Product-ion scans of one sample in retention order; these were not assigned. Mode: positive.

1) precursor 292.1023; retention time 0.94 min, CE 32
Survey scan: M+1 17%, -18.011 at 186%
mz:103.039 ab:262; mz:121.029 ab:648; mz:167.034 ab:549; mz:172.061 ab:227; mz:196.061 ab:244; mz:197.044 ab:425; mz:214.071 ab:335; mz:232.081 ab:324; mz:274.093 ab:654; mz:292.100 ab:1000

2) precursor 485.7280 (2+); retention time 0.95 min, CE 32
mz:110.071 ab:1000; mz:195.087 ab:161; mz:204.086 ab:106; mz:294.052 ab:102; mz:312.066 ab:196; mz:369.087 ab:294; mz:381.194 ab:114; mz:395.191 ab:154; mz:404.196 ab:98; mz:485.728 ab:889

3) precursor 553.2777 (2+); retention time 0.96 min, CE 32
mz:84.081 ab:135; mz:129.102 ab:376; mz:130.050 ab:86; mz:147.077 ab:103; mz:203.102 ab:178; mz:231.097 ab:118; mz:234.109 ab:102; mz:240.134 ab:90; mz:438.233 ab:67; mz:553.279 ab:1000

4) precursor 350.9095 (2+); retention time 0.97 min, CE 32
mz:84.044 ab:276; mz:84.081 ab:246; mz:88.040 ab:167; mz:110.072 ab:1000; mz:126.055 ab:219; mz:129.103 ab:277; mz:138.055 ab:333; mz:168.066 ab:140; mz:195.086 ab:157; mz:204.087 ab:204

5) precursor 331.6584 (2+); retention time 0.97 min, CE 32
mz:70.065 ab:532; mz:74.060 ab:597; mz:84.045 ab:1000; mz:84.081 ab:418; mz:102.054 ab:420; mz:147.078 ab:320; mz:152.057 ab:550; mz:303.051 ab:339; mz:314.083 ab:358; mz:432.222 ab:484

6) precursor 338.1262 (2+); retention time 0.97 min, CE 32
mz:70.065 ab:128; mz:110.072 ab:260; mz:116.070 ab:214; mz:122.027 ab:127; mz:138.056 ab:167; mz:170.081 ab:181; mz:171.077 ab:132; mz:187.117 ab:136; mz:200.039 ab:199; mz:217.064 ab:1000

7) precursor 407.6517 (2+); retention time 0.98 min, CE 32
mz:60.081 ab:33; mz:85.028 ab:126; mz:88.039 ab:30; mz:110.071 ab:45; mz:145.049 ab:63; mz:159.077 ab:96; mz:187.072 ab:26; mz:204.123 ab:1000; mz:205.126 ab:69; mz:628.220 ab:22

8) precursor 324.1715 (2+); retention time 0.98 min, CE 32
mz:72.081 ab:1000; mz:84.081 ab:120; mz:129.102 ab:483; mz:186.124 ab:127; mz:201.123 ab:244; mz:229.119 ab:107; mz:234.108 ab:118; mz:249.099 ab:86; mz:419.225 ab:249; mz:548.267 ab:138

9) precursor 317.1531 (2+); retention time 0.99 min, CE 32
mz:84.081 ab:123; mz:102.055 ab:98; mz:110.071 ab:182; mz:119.049 ab:114; mz:129.103 ab:161; mz:136.076 ab:1000; mz:195.088 ab:209; mz:276.156 ab:110; mz:317.154 ab:517; mz:470.236 ab:123

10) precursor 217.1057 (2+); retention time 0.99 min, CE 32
mz:70.065 ab:141; mz:84.044 ab:1000; mz:116.071 ab:166; mz:157.097 ab:149; mz:158.081 ab:401; mz:175.119 ab:352; mz:199.094 ab:175; mz:200.103 ab:206; mz:286.151 ab:418; mz:304.162 ab:192

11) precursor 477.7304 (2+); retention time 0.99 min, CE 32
mz:110.071 ab:1000; mz:129.102 ab:68; mz:195.087 ab:142; mz:319.140 ab:86; mz:373.197 ab:77; mz:387.194 ab:171; mz:387.694 ab:63; mz:396.199 ab:112; mz:477.731 ab:908; mz:636.325 ab:57

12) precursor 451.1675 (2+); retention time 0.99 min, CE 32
mz:84.044 ab:155; mz:88.040 ab:354; mz:106.050 ab:259; mz:110.071 ab:636; mz:141.066 ab:169; mz:159.077 ab:1000; mz:187.072 ab:345; mz:253.092 ab:201; mz:428.740 ab:198; mz:451.161 ab:147

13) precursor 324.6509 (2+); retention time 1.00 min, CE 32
mz:55.054 ab:87; mz:72.081 ab:1000; mz:84.081 ab:114; mz:129.102 ab:489; mz:186.124 ab:135; mz:201.123 ab:244; mz:229.119 ab:89; mz:234.109 ab:98; mz:419.226 ab:214; mz:548.269 ab:122

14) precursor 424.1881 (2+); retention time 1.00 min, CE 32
mz:74.060 ab:237; mz:84.045 ab:348; mz:84.081 ab:427; mz:110.071 ab:878; mz:129.102 ab:539; mz:159.077 ab:173; mz:195.087 ab:172; mz:203.103 ab:180; mz:350.663 ab:229; mz:424.189 ab:1000

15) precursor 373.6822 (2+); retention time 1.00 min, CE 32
mz:84.044 ab:149; mz:84.081 ab:555; mz:110.071 ab:153; mz:129.102 ab:1000; mz:130.086 ab:327; mz:130.106 ab:247; mz:147.113 ab:527; mz:226.120 ab:131; mz:241.137 ab:197; mz:355.162 ab:120

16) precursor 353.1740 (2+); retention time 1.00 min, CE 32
mz:74.060 ab:879; mz:84.044 ab:490; mz:84.081 ab:299; mz:129.102 ab:1000; mz:140.070 ab:297; mz:147.077 ab:240; mz:203.103 ab:812; mz:231.097 ab:374; mz:240.134 ab:322; mz:475.252 ab:468

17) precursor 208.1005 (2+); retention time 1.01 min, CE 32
mz:70.066 ab:82; mz:84.044 ab:1000; mz:116.071 ab:85; mz:125.035 ab:53; mz:163.537 ab:115; mz:172.542 ab:82; mz:175.119 ab:209; mz:199.096 ab:45; mz:286.151 ab:299; mz:304.162 ab:111

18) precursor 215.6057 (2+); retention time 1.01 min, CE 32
mz:70.065 ab:781; mz:72.081 ab:735; mz:84.044 ab:377; mz:84.081 ab:720; mz:112.088 ab:320; mz:126.091 ab:312; mz:138.091 ab:316; mz:173.985 ab:883; mz:198.067 ab:1000; mz:198.113 ab:422

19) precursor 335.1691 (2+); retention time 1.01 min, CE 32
mz:72.081 ab:216; mz:84.044 ab:289; mz:84.081 ab:256; mz:102.055 ab:208; mz:110.071 ab:1000; mz:129.102 ab:200; mz:156.077 ab:335; mz:239.151 ab:147; mz:312.169 ab:127; mz:335.170 ab:810

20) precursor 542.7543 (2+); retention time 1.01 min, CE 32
mz:84.044 ab:402; mz:84.081 ab:321; mz:101.071 ab:234; mz:110.071 ab:477; mz:129.102 ab:573; mz:218.151 ab:176; mz:533.750 ab:611; mz:534.244 ab:1000; mz:534.744 ab:350; mz:542.755 ab:643

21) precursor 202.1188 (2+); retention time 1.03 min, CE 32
mz:70.065 ab:100; mz:72.081 ab:365; mz:84.044 ab:816; mz:116.071 ab:194; mz:140.071 ab:110; mz:156.067 ab:148; mz:158.093 ab:92; mz:175.119 ab:1000; mz:183.113 ab:557; mz:274.188 ab:441

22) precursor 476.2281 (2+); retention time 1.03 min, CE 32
mz:70.065 ab:55; mz:102.055 ab:55; mz:112.087 ab:43; mz:129.066 ab:44; mz:147.076 ab:81; mz:175.072 ab:34; mz:175.119 ab:85; mz:230.635 ab:28; mz:467.228 ab:41; mz:476.230 ab:1000

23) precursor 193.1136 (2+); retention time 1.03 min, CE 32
mz:60.056 ab:121; mz:70.065 ab:123; mz:72.081 ab:477; mz:84.044 ab:995; mz:116.070 ab:160; mz:158.093 ab:131; mz:164.983 ab:140; mz:175.119 ab:1000; mz:183.113 ab:419; mz:274.188 ab:397

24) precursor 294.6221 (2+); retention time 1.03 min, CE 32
mz:70.065 ab:616; mz:88.040 ab:854; mz:98.023 ab:679; mz:112.087 ab:472; mz:140.034 ab:927; mz:175.119 ab:733; mz:214.016 ab:444; mz:259.038 ab:1000; mz:277.239 ab:425; mz:370.132 ab:527

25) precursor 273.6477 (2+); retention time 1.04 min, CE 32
mz:72.081 ab:250; mz:84.081 ab:95; mz:121.028 ab:77; mz:129.102 ab:1000; mz:157.097 ab:99; mz:167.034 ab:60; mz:239.150 ab:119; mz:240.133 ab:122; mz:372.188 ab:96; mz:373.173 ab:138

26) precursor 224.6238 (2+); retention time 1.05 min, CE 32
mz:84.081 ab:81; mz:129.103 ab:97; mz:187.108 ab:125; mz:207.033 ab:206; mz:208.033 ab:277; mz:209.031 ab:148; mz:227.042 ab:1000; mz:228.022 ab:156; mz:229.007 ab:138; mz:234.144 ab:98

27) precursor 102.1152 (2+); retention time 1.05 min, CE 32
mz:56.050 ab:151; mz:58.065 ab:106; mz:60.045 ab:1000; mz:71.073 ab:219; mz:72.081 ab:130; mz:84.960 ab:146; mz:85.028 ab:412; mz:85.089 ab:101; mz:87.068 ab:149; mz:112.112 ab:89

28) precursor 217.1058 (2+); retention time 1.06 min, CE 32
mz:60.045 ab:91; mz:84.044 ab:1000; mz:106.050 ab:799; mz:126.055 ab:81; mz:144.998 ab:123; mz:171.014 ab:124; mz:175.119 ab:179; mz:199.098 ab:72; mz:286.151 ab:276; mz:304.161 ab:119

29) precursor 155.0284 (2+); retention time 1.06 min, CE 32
mz:55.018 ab:340; mz:74.002 ab:518; mz:83.007 ab:785; mz:100.991 ab:473; mz:110.013 ab:587; mz:110.975 ab:417; mz:119.018 ab:585; mz:128.986 ab:1000; mz:146.997 ab:636; mz:201.007 ab:687

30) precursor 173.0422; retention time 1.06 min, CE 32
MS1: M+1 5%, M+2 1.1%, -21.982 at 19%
mz:80.946 ab:104; mz:100.992 ab:57; mz:116.071 ab:322; mz:128.986 ab:53; mz:136.931 ab:125; mz:159.014 ab:225; mz:173.042 ab:1000

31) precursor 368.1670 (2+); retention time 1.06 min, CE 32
mz:60.045 ab:866; mz:115.051 ab:398; mz:126.055 ab:447; mz:138.055 ab:676; mz:157.061 ab:421; mz:175.119 ab:534; mz:202.082 ab:463; mz:204.087 ab:1000; mz:304.161 ab:592; mz:534.253 ab:457

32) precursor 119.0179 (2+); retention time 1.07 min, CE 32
mz:56.942 ab:171; mz:72.081 ab:318; mz:72.937 ab:131; mz:73.029 ab:223; mz:73.084 ab:1000; mz:74.060 ab:343; mz:83.007 ab:195; mz:101.115 ab:154; mz:110.975 ab:271; mz:128.986 ab:170

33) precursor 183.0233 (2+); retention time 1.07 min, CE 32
mz:55.018 ab:265; mz:69.034 ab:457; mz:85.029 ab:260; mz:100.991 ab:560; mz:112.113 ab:279; mz:128.986 ab:953; mz:146.995 ab:515; mz:155.003 ab:439; mz:155.056 ab:258; mz:165.008 ab:1000

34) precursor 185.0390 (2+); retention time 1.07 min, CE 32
mz:104.013 ab:138; mz:113.018 ab:198; mz:130.982 ab:557; mz:138.055 ab:114; mz:140.071 ab:416; mz:156.998 ab:353; mz:157.072 ab:914; mz:167.056 ab:1000; mz:168.065 ab:116; mz:185.041 ab:75

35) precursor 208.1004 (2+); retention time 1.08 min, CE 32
mz:84.044 ab:742; mz:117.935 ab:239; mz:143.949 ab:268; mz:144.958 ab:518; mz:161.961 ab:1000; mz:162.055 ab:192; mz:162.969 ab:252; mz:179.972 ab:192; mz:180.065 ab:293; mz:286.150 ab:254

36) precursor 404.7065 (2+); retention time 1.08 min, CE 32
mz:84.044 ab:95; mz:84.081 ab:76; mz:110.071 ab:503; mz:129.102 ab:96; mz:284.669 ab:161; mz:360.178 ab:84; mz:369.188 ab:115; mz:396.194 ab:66; mz:404.707 ab:1000; mz:431.272 ab:163

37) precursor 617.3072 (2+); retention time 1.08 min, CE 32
mz:102.055 ab:116; mz:129.102 ab:520; mz:130.050 ab:124; mz:140.070 ab:114; mz:147.076 ab:130; mz:234.108 ab:150; mz:608.305 ab:438; mz:608.797 ab:712; mz:609.292 ab:253; mz:617.307 ab:1000

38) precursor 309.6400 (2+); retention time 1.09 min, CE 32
mz:84.045 ab:1000; mz:84.081 ab:472; mz:128.986 ab:476; mz:129.102 ab:464; mz:130.050 ab:537; mz:146.996 ab:336; mz:173.013 ab:487; mz:191.023 ab:732; mz:219.018 ab:541; mz:237.029 ab:857

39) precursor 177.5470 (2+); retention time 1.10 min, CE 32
mz:89.940 ab:278; mz:90.948 ab:127; mz:113.009 ab:301; mz:115.956 ab:235; mz:116.964 ab:184; mz:131.019 ab:410; mz:133.966 ab:302; mz:136.062 ab:1000; mz:151.976 ab:243; mz:159.015 ab:215

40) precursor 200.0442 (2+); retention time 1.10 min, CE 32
mz:110.012 ab:140; mz:119.018 ab:254; mz:127.039 ab:121; mz:128.023 ab:116; mz:141.054 ab:253; mz:153.055 ab:337; mz:155.029 ab:134; mz:170.081 ab:1000; mz:171.065 ab:289; mz:182.077 ab:566

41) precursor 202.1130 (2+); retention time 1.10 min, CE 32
mz:84.045 ab:131; mz:130.021 ab:103; mz:130.983 ab:88; mz:138.092 ab:186; mz:155.963 ab:103; mz:156.001 ab:92; mz:156.102 ab:427; mz:156.998 ab:196; mz:173.973 ab:1000; mz:184.097 ab:144

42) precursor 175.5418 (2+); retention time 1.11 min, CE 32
mz:56.965 ab:355; mz:70.065 ab:106; mz:84.960 ab:902; mz:100.991 ab:1000; mz:128.986 ab:774; mz:129.018 ab:175; mz:134.045 ab:108; mz:139.003 ab:238; mz:146.997 ab:582; mz:165.007 ab:309

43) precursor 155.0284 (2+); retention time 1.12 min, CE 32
mz:74.002 ab:343; mz:83.007 ab:871; mz:92.013 ab:257; mz:100.991 ab:340; mz:110.013 ab:429; mz:110.977 ab:404; mz:119.018 ab:483; mz:128.986 ab:1000; mz:146.997 ab:648; mz:201.006 ab:559

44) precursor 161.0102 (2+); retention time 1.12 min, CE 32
mz:83.007 ab:295; mz:97.028 ab:333; mz:101.023 ab:1000; mz:101.997 ab:456; mz:111.004 ab:238; mz:113.024 ab:665; mz:115.005 ab:201; mz:117.002 ab:200; mz:143.034 ab:565; mz:146.996 ab:217

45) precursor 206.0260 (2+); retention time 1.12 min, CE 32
mz:101.997 ab:122; mz:119.018 ab:122; mz:126.056 ab:107; mz:129.003 ab:536; mz:134.006 ab:119; mz:138.008 ab:1000; mz:140.006 ab:109; mz:147.013 ab:210; mz:161.010 ab:107; mz:188.093 ab:227

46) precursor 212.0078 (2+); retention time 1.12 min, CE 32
mz:101.997 ab:267; mz:125.000 ab:310; mz:134.005 ab:580; mz:135.002 ab:431; mz:144.008 ab:409; mz:147.992 ab:568; mz:156.997 ab:832; mz:158.995 ab:345; mz:180.000 ab:1000; mz:248.992 ab:171

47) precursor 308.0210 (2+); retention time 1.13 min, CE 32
mz:125.001 ab:117; mz:129.018 ab:177; mz:135.002 ab:165; mz:144.007 ab:153; mz:147.992 ab:207; mz:156.995 ab:216; mz:180.000 ab:723; mz:181.997 ab:181; mz:189.005 ab:576; mz:212.008 ab:1000

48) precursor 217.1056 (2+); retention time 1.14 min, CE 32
mz:60.045 ab:69; mz:84.044 ab:1000; mz:102.055 ab:73; mz:106.050 ab:712; mz:116.071 ab:66; mz:171.078 ab:59; mz:175.119 ab:181; mz:199.102 ab:126; mz:286.150 ab:294; mz:304.162 ab:135

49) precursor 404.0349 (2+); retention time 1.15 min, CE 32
mz:129.018 ab:84; mz:135.003 ab:63; mz:144.006 ab:71; mz:156.998 ab:63; mz:175.024 ab:62; mz:180.000 ab:337; mz:181.996 ab:71; mz:189.005 ab:321; mz:212.008 ab:1000; mz:212.509 ab:106

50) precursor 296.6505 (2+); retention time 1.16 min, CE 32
mz:73.047 ab:35; mz:129.102 ab:50; mz:133.061 ab:70; mz:136.076 ab:282; mz:187.108 ab:68; mz:265.020 ab:91; mz:279.095 ab:34; mz:281.051 ab:296; mz:283.031 ab:128; mz:299.062 ab:1000

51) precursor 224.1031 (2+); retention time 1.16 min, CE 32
mz:84.045 ab:14; mz:110.072 ab:17; mz:206.102 ab:30; mz:207.034 ab:13; mz:208.033 ab:74; mz:210.013 ab:30; mz:226.044 ab:1000; mz:226.084 ab:15; mz:227.041 ab:59; mz:228.022 ab:92

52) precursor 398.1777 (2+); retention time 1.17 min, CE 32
mz:60.045 ab:632; mz:102.055 ab:539; mz:129.066 ab:328; mz:147.076 ab:1000; mz:175.072 ab:545; mz:175.120 ab:413; mz:302.141 ab:321; mz:304.160 ab:311; mz:433.201 ab:307; mz:621.285 ab:465

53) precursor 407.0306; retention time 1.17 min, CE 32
mz:84.044 ab:13; mz:127.023 ab:12; mz:195.050 ab:15; mz:215.016 ab:1000; mz:259.095 ab:13

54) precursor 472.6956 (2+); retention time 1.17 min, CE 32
mz:70.065 ab:76; mz:166.114 ab:61; mz:175.119 ab:113; mz:408.702 ab:333; mz:409.203 ab:96; mz:414.702 ab:151; mz:415.200 ab:69; mz:423.707 ab:1000; mz:424.208 ab:311; mz:472.696 ab:71

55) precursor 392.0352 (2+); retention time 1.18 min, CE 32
mz:87.945 ab:139; mz:88.952 ab:116; mz:143.971 ab:165; mz:149.024 ab:142; mz:159.966 ab:323; mz:169.036 ab:329; mz:180.000 ab:264; mz:189.006 ab:257; mz:212.008 ab:1000; mz:212.509 ab:111

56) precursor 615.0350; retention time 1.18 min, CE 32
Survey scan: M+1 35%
mz:98.975 ab:308; mz:124.991 ab:921; mz:143.002 ab:615; mz:186.992 ab:566; mz:205.002 ab:540; mz:248.992 ab:824; mz:267.003 ab:329; mz:317.020 ab:292; mz:404.998 ab:803; mz:423.009 ab:1000

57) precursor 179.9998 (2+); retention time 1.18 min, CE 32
mz:89.007 ab:128; mz:92.992 ab:266; mz:101.997 ab:1000; mz:111.002 ab:587; mz:125.000 ab:243; mz:134.005 ab:225; mz:147.991 ab:173; mz:162.076 ab:172; mz:184.976 ab:206; mz:202.986 ab:187

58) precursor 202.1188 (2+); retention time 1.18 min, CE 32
mz:55.054 ab:105; mz:70.065 ab:203; mz:72.081 ab:1000; mz:84.045 ab:106; mz:112.087 ab:87; mz:130.050 ab:110; mz:175.119 ab:160; mz:239.151 ab:131; mz:287.136 ab:120; mz:304.161 ab:563

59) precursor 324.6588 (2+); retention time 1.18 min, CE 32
mz:72.081 ab:97; mz:82.065 ab:68; mz:84.045 ab:106; mz:97.029 ab:1000; mz:110.071 ab:266; mz:112.051 ab:123; mz:129.103 ab:83; mz:132.103 ab:95; mz:136.075 ab:120; mz:307.141 ab:93

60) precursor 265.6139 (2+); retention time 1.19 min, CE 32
mz:74.060 ab:1000; mz:90.948 ab:203; mz:102.948 ab:106; mz:120.066 ab:103; mz:130.979 ab:212; mz:132.958 ab:237; mz:160.953 ab:232; mz:202.964 ab:222; mz:246.953 ab:189; mz:283.029 ab:151

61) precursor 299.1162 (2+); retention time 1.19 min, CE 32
mz:73.047 ab:59; mz:110.071 ab:32; mz:265.019 ab:181; mz:267.006 ab:117; mz:268.993 ab:33; mz:281.051 ab:1000; mz:282.051 ab:59; mz:283.034 ab:455; mz:285.028 ab:160; mz:301.060 ab:953

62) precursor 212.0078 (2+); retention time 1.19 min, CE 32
mz:92.992 ab:186; mz:101.997 ab:221; mz:125.001 ab:359; mz:134.005 ab:418; mz:135.002 ab:481; mz:144.008 ab:379; mz:147.992 ab:605; mz:156.997 ab:851; mz:158.995 ab:292; mz:180.000 ab:1000

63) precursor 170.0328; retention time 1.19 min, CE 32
mz:98.035 ab:41; mz:99.037 ab:54; mz:126.030 ab:95; mz:127.033 ab:247; mz:141.041 ab:266; mz:142.044 ab:1000; mz:152.009 ab:72; mz:153.012 ab:639

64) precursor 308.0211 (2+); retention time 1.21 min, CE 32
mz:129.018 ab:155; mz:135.002 ab:160; mz:144.007 ab:150; mz:147.992 ab:154; mz:156.994 ab:182; mz:167.010 ab:132; mz:180.000 ab:766; mz:181.997 ab:204; mz:189.005 ab:571; mz:212.008 ab:1000

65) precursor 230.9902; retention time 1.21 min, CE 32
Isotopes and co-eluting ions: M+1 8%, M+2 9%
mz:50.999 ab:297; mz:70.065 ab:406; mz:84.045 ab:1000; mz:116.070 ab:507; mz:171.079 ab:532; mz:197.064 ab:629; mz:210.154 ab:370; mz:214.089 ab:426; mz:230.994 ab:754

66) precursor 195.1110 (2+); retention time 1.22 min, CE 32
mz:70.065 ab:88; mz:72.081 ab:133; mz:88.039 ab:199; mz:116.071 ab:110; mz:127.087 ab:250; mz:131.023 ab:99; mz:152.071 ab:333; mz:175.119 ab:1000; mz:187.108 ab:120; mz:274.188 ab:123

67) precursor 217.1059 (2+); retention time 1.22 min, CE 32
mz:70.065 ab:59; mz:84.045 ab:1000; mz:102.055 ab:90; mz:116.070 ab:112; mz:154.062 ab:70; mz:175.119 ab:236; mz:199.096 ab:169; mz:208.105 ab:61; mz:286.151 ab:471; mz:304.156 ab:205

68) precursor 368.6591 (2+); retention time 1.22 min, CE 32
mz:60.045 ab:1000; mz:105.066 ab:260; mz:175.119 ab:421; mz:203.066 ab:240; mz:304.166 ab:399; mz:307.626 ab:208; mz:359.654 ab:185; mz:368.658 ab:175; mz:433.204 ab:375; mz:534.253 ab:258

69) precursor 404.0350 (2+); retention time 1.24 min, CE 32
mz:129.018 ab:80; mz:144.008 ab:64; mz:147.992 ab:80; mz:156.995 ab:96; mz:175.024 ab:62; mz:180.000 ab:301; mz:181.996 ab:66; mz:189.005 ab:265; mz:212.008 ab:1000; mz:212.510 ab:100

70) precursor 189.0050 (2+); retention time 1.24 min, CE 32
mz:89.007 ab:83; mz:101.997 ab:210; mz:111.007 ab:202; mz:118.075 ab:96; mz:125.001 ab:88; mz:134.005 ab:132; mz:139.003 ab:1000; mz:147.992 ab:201; mz:157.017 ab:231; mz:158.996 ab:113

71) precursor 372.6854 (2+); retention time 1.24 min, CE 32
mz:70.029 ab:64; mz:84.045 ab:241; mz:84.081 ab:196; mz:88.039 ab:75; mz:129.102 ab:121; mz:130.086 ab:65; mz:147.113 ab:66; mz:181.061 ab:104; mz:372.686 ab:1000; mz:404.263 ab:65

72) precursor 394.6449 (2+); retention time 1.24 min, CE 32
mz:89.940 ab:661; mz:90.948 ab:382; mz:131.951 ab:546; mz:132.958 ab:405; mz:143.951 ab:386; mz:145.966 ab:789; mz:161.961 ab:1000; mz:173.961 ab:474; mz:187.940 ab:599; mz:345.657 ab:461

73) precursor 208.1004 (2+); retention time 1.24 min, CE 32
mz:70.065 ab:68; mz:84.045 ab:1000; mz:112.087 ab:43; mz:116.071 ab:99; mz:140.006 ab:76; mz:144.039 ab:58; mz:154.061 ab:45; mz:175.119 ab:206; mz:286.151 ab:298; mz:304.160 ab:117

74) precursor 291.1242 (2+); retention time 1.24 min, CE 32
mz:88.039 ab:249; mz:129.018 ab:1000; mz:130.050 ab:129; mz:134.045 ab:350; mz:139.003 ab:381; mz:147.029 ab:593; mz:157.013 ab:411; mz:175.024 ab:685; mz:175.119 ab:203; mz:193.035 ab:116

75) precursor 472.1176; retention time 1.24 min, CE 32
mz:70.065 ab:80; mz:84.081 ab:35; mz:110.072 ab:37; mz:137.111 ab:33; mz:166.112 ab:40; mz:175.120 ab:68; mz:280.090 ab:1000; mz:408.703 ab:271; mz:414.699 ab:93; mz:423.707 ab:654

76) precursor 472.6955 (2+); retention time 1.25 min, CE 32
mz:166.115 ab:50; mz:175.119 ab:61; mz:280.090 ab:1000; mz:281.089 ab:92; mz:408.703 ab:145; mz:409.202 ab:53; mz:414.702 ab:70; mz:423.707 ab:484; mz:424.204 ab:156; mz:472.700 ab:46

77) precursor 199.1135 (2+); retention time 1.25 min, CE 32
mz:86.096 ab:1000; mz:110.071 ab:268; mz:156.077 ab:274; mz:157.072 ab:274; mz:181.072 ab:823; mz:220.119 ab:183; mz:221.103 ab:218; mz:248.114 ab:194; mz:249.098 ab:365; mz:267.109 ab:247

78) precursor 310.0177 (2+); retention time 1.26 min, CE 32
mz:72.081 ab:417; mz:84.081 ab:136; mz:118.086 ab:1000; mz:129.018 ab:192; mz:136.001 ab:134; mz:158.994 ab:182; mz:181.996 ab:559; mz:191.002 ab:407; mz:213.510 ab:246; mz:214.005 ab:669

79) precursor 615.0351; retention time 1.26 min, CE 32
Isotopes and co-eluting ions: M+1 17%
mz:98.975 ab:268; mz:124.991 ab:769; mz:143.002 ab:472; mz:186.991 ab:508; mz:205.002 ab:439; mz:248.992 ab:807; mz:267.001 ab:249; mz:317.017 ab:233; mz:404.998 ab:735; mz:423.008 ab:1000

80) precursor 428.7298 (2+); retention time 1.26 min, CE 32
mz:110.071 ab:683; mz:129.102 ab:423; mz:182.977 ab:546; mz:223.008 ab:662; mz:225.024 ab:453; mz:294.993 ab:426; mz:338.983 ab:443; mz:366.977 ab:512; mz:384.988 ab:1000; mz:428.731 ab:713

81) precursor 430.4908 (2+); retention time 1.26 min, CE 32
mz:183.979 ab:365; mz:224.010 ab:464; mz:238.967 ab:985; mz:249.989 ab:370; mz:295.995 ab:424; mz:321.974 ab:383; mz:339.985 ab:404; mz:367.979 ab:387; mz:385.991 ab:1000; mz:386.992 ab:443

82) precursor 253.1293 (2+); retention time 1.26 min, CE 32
mz:61.040 ab:1000; mz:84.045 ab:79; mz:110.072 ab:256; mz:116.071 ab:47; mz:138.066 ab:19; mz:156.077 ab:48; mz:158.974 ab:19; mz:235.119 ab:225; mz:253.128 ab:82; mz:358.172 ab:29

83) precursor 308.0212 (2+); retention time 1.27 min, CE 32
mz:125.000 ab:124; mz:129.019 ab:134; mz:135.002 ab:211; mz:144.008 ab:134; mz:147.992 ab:198; mz:156.995 ab:192; mz:180.000 ab:783; mz:181.998 ab:171; mz:189.005 ab:543; mz:212.008 ab:1000

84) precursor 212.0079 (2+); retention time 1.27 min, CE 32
mz:101.997 ab:225; mz:125.001 ab:433; mz:134.005 ab:459; mz:135.002 ab:589; mz:140.987 ab:227; mz:144.008 ab:427; mz:147.992 ab:713; mz:156.997 ab:880; mz:158.995 ab:375; mz:180.000 ab:1000

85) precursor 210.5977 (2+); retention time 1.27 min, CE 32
mz:56.050 ab:303; mz:74.060 ab:528; mz:84.045 ab:190; mz:110.071 ab:441; mz:129.018 ab:217; mz:147.029 ab:122; mz:156.077 ab:1000; mz:175.024 ab:151; mz:301.129 ab:163; mz:319.141 ab:206

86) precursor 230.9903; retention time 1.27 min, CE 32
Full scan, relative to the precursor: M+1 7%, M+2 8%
mz:70.066 ab:214; mz:84.960 ab:286; mz:124.991 ab:1000; mz:143.002 ab:448; mz:143.089 ab:238; mz:197.064 ab:445; mz:230.991 ab:727

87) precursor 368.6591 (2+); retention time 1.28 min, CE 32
mz:60.045 ab:1000; mz:105.066 ab:262; mz:175.118 ab:481; mz:203.066 ab:267; mz:304.163 ab:454; mz:307.623 ab:225; mz:359.650 ab:281; mz:368.660 ab:325; mz:433.208 ab:447; mz:534.256 ab:354

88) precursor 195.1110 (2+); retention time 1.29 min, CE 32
mz:84.045 ab:1000; mz:125.071 ab:854; mz:127.088 ab:267; mz:128.987 ab:344; mz:129.017 ab:325; mz:131.023 ab:354; mz:152.070 ab:376; mz:153.067 ab:303; mz:167.082 ab:226; mz:175.120 ab:985

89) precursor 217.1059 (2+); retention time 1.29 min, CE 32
mz:84.045 ab:1000; mz:102.055 ab:111; mz:116.070 ab:186; mz:170.914 ab:64; mz:175.119 ab:262; mz:198.981 ab:273; mz:199.096 ab:210; mz:217.102 ab:253; mz:286.151 ab:397; mz:304.161 ab:185

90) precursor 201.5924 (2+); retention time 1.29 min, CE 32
mz:56.050 ab:475; mz:58.065 ab:260; mz:84.045 ab:299; mz:110.072 ab:733; mz:128.106 ab:147; mz:136.076 ab:134; mz:156.077 ab:1000; mz:184.133 ab:363; mz:299.114 ab:147; mz:301.130 ab:134

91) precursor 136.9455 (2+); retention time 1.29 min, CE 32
mz:94.040 ab:473; mz:110.035 ab:1000; mz:119.036 ab:886

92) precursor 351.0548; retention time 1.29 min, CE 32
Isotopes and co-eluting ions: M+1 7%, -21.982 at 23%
mz:70.066 ab:29; mz:84.045 ab:23; mz:110.072 ab:77; mz:129.105 ab:21; mz:158.999 ab:27; mz:159.028 ab:1000; mz:177.008 ab:23; mz:215.015 ab:88; mz:245.049 ab:23; mz:336.928 ab:20

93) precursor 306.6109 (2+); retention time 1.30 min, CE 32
mz:74.060 ab:282; mz:110.071 ab:266; mz:156.076 ab:426; mz:201.592 ab:351; mz:210.598 ab:581; mz:233.980 ab:224; mz:241.950 ab:279; mz:287.956 ab:1000; mz:288.958 ab:208; mz:319.140 ab:381

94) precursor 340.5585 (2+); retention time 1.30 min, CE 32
mz:84.044 ab:1000; mz:110.072 ab:320; mz:124.992 ab:362; mz:143.001 ab:269; mz:223.073 ab:300; mz:241.084 ab:500; mz:243.423 ab:372; mz:244.544 ab:937; mz:248.994 ab:288; mz:258.110 ab:479

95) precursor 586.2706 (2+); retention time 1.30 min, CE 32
mz:84.081 ab:107; mz:105.065 ab:230; mz:110.071 ab:212; mz:129.102 ab:200; mz:216.098 ab:209; mz:218.148 ab:118; mz:347.669 ab:71; mz:394.022 ab:72; mz:467.316 ab:66; mz:586.273 ab:1000

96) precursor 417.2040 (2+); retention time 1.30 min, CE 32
mz:84.044 ab:625; mz:84.081 ab:302; mz:129.102 ab:672; mz:130.050 ab:428; mz:140.071 ab:506; mz:147.077 ab:462; mz:185.093 ab:313; mz:281.075 ab:623; mz:408.195 ab:1000; mz:408.696 ab:427

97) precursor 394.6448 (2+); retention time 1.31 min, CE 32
mz:60.045 ab:612; mz:89.940 ab:272; mz:131.951 ab:201; mz:137.046 ab:221; mz:145.966 ab:268; mz:161.961 ab:400; mz:187.940 ab:227; mz:345.656 ab:1000; mz:346.159 ab:225; mz:631.268 ab:256

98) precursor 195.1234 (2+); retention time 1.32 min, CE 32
mz:69.070 ab:107; mz:84.044 ab:110; mz:84.081 ab:300; mz:86.096 ab:1000; mz:125.071 ab:103; mz:129.102 ab:465; mz:130.087 ab:179; mz:147.113 ab:147; mz:175.119 ab:100; mz:258.145 ab:334

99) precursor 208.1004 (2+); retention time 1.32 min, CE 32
mz:70.065 ab:65; mz:84.044 ab:1000; mz:116.071 ab:99; mz:144.066 ab:66; mz:161.961 ab:106; mz:175.119 ab:228; mz:190.993 ab:74; mz:208.104 ab:57; mz:286.151 ab:365; mz:304.163 ab:133

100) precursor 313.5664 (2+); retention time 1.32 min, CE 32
mz:84.045 ab:331; mz:91.054 ab:349; mz:110.071 ab:767; mz:156.027 ab:1000; mz:156.075 ab:391; mz:198.037 ab:389; mz:217.552 ab:933; mz:226.558 ab:776; mz:299.062 ab:469; mz:313.566 ab:540

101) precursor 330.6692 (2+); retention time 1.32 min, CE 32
mz:72.081 ab:520; mz:84.081 ab:277; mz:87.055 ab:446; mz:88.039 ab:628; mz:129.102 ab:1000; mz:209.092 ab:500; mz:239.151 ab:290; mz:240.134 ab:348; mz:262.140 ab:260; mz:373.172 ab:536

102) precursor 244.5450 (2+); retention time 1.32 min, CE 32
mz:84.044 ab:688; mz:88.039 ab:138; mz:104.107 ab:94; mz:116.034 ab:100; mz:116.071 ab:183; mz:134.045 ab:1000; mz:181.061 ab:140; mz:226.069 ab:387; mz:227.065 ab:159; mz:227.104 ab:237

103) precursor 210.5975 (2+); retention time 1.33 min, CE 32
mz:56.050 ab:293; mz:74.060 ab:508; mz:84.044 ab:213; mz:110.071 ab:525; mz:129.018 ab:283; mz:144.998 ab:278; mz:156.077 ab:1000; mz:175.025 ab:184; mz:301.131 ab:214; mz:319.142 ab:135

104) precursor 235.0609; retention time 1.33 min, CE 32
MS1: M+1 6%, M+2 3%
mz:217.050 ab:36; mz:235.061 ab:1000

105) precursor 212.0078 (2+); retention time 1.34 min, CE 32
mz:134.005 ab:401; mz:135.004 ab:342; mz:144.008 ab:507; mz:147.992 ab:487; mz:156.997 ab:526; mz:158.997 ab:398; mz:159.047 ab:769; mz:177.058 ab:803; mz:180.000 ab:825; mz:195.078 ab:1000

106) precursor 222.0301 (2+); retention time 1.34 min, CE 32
mz:117.012 ab:119; mz:126.017 ab:1000; mz:126.054 ab:290; mz:135.022 ab:842; mz:138.055 ab:372; mz:144.066 ab:118; mz:168.066 ab:120; mz:181.017 ab:204; mz:186.076 ab:111; mz:190.023 ab:204

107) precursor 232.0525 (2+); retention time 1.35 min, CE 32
mz:126.017 ab:226; mz:134.977 ab:272; mz:135.012 ab:229; mz:159.047 ab:784; mz:177.058 ab:273; mz:184.013 ab:220; mz:205.037 ab:1000; mz:214.042 ab:962; mz:215.005 ab:231; mz:251.026 ab:485

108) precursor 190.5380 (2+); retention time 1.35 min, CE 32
mz:84.044 ab:228; mz:111.011 ab:75; mz:126.017 ab:104; mz:130.050 ab:440; mz:131.016 ab:104; mz:159.047 ab:1000; mz:177.058 ab:162; mz:215.004 ab:67; mz:233.015 ab:227; mz:251.026 ab:267

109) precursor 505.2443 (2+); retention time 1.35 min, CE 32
mz:110.072 ab:163; mz:129.102 ab:57; mz:159.076 ab:167; mz:270.109 ab:67; mz:404.216 ab:60; mz:431.274 ab:74; mz:474.741 ab:61; mz:483.250 ab:1000; mz:483.751 ab:428; mz:568.333 ab:90

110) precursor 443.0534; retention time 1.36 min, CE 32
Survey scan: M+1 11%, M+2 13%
mz:215.005 ab:158; mz:233.016 ab:541; mz:248.988 ab:102; mz:251.026 ab:1000; mz:266.998 ab:114; mz:269.036 ab:238; mz:351.000 ab:100; mz:407.028 ab:522; mz:425.036 ab:445; mz:443.051 ab:114

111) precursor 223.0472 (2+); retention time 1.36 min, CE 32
mz:134.977 ab:71; mz:159.047 ab:121; mz:205.036 ab:181; mz:207.032 ab:233; mz:209.013 ab:57; mz:214.042 ab:131; mz:225.043 ab:1000; mz:227.022 ab:73; mz:233.015 ab:74; mz:251.026 ab:71

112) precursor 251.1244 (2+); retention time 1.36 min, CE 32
mz:70.065 ab:183; mz:158.979 ab:275; mz:174.973 ab:105; mz:176.989 ab:266; mz:194.977 ab:86; mz:212.987 ab:217; mz:215.005 ab:274; mz:233.016 ab:1000; mz:239.004 ab:93; mz:269.037 ab:117

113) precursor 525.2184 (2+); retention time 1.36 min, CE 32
mz:84.081 ab:190; mz:110.071 ab:381; mz:129.102 ab:199; mz:159.077 ab:218; mz:195.088 ab:138; mz:270.108 ab:94; mz:429.695 ab:117; mz:494.218 ab:110; mz:503.223 ab:1000; mz:503.723 ab:456

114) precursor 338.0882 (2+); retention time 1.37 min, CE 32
mz:159.047 ab:288; mz:177.058 ab:121; mz:205.036 ab:364; mz:214.042 ab:918; mz:214.543 ab:245; mz:223.047 ab:1000; mz:223.549 ab:224; mz:232.053 ab:503; mz:233.013 ab:165; mz:264.061 ab:233

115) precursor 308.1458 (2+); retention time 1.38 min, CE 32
mz:70.065 ab:1000; mz:87.055 ab:253; mz:88.039 ab:261; mz:116.071 ab:554; mz:130.050 ab:255; mz:159.048 ab:97; mz:161.045 ab:375; mz:179.056 ab:351; mz:289.991 ab:308; mz:501.221 ab:191

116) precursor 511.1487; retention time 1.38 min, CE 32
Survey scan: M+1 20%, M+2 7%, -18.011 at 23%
mz:81.070 ab:90; mz:159.047 ab:216; mz:174.972 ab:190; mz:212.988 ab:114; mz:219.014 ab:160; mz:237.025 ab:89; mz:261.061 ab:1000; mz:279.071 ab:189; mz:335.097 ab:642; mz:493.141 ab:91

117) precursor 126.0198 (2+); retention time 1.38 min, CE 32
mz:80.050 ab:185; mz:84.044 ab:1000; mz:98.060 ab:135; mz:104.993 ab:428; mz:108.043 ab:392; mz:109.042 ab:202; mz:113.998 ab:519; mz:126.022 ab:143; mz:134.942 ab:128; mz:152.952 ab:138

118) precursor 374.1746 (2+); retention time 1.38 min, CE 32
mz:84.044 ab:321; mz:84.081 ab:264; mz:88.040 ab:185; mz:110.072 ab:352; mz:129.102 ab:467; mz:130.050 ab:521; mz:136.076 ab:660; mz:147.077 ab:645; mz:195.087 ab:392; mz:374.175 ab:1000

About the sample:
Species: Homo sapiens
Instrument: Thermo Q Exactive HF-X Orbitrap
Run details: clinical group: normal semen quality; birth outcome: Not-live birth; material: seminal plasma; seminal quality: NSQ; chromatography: Reversed phase; Acquity UPLC HSS T3 C18 (100 x 2.1mm, 1.8um)
Study: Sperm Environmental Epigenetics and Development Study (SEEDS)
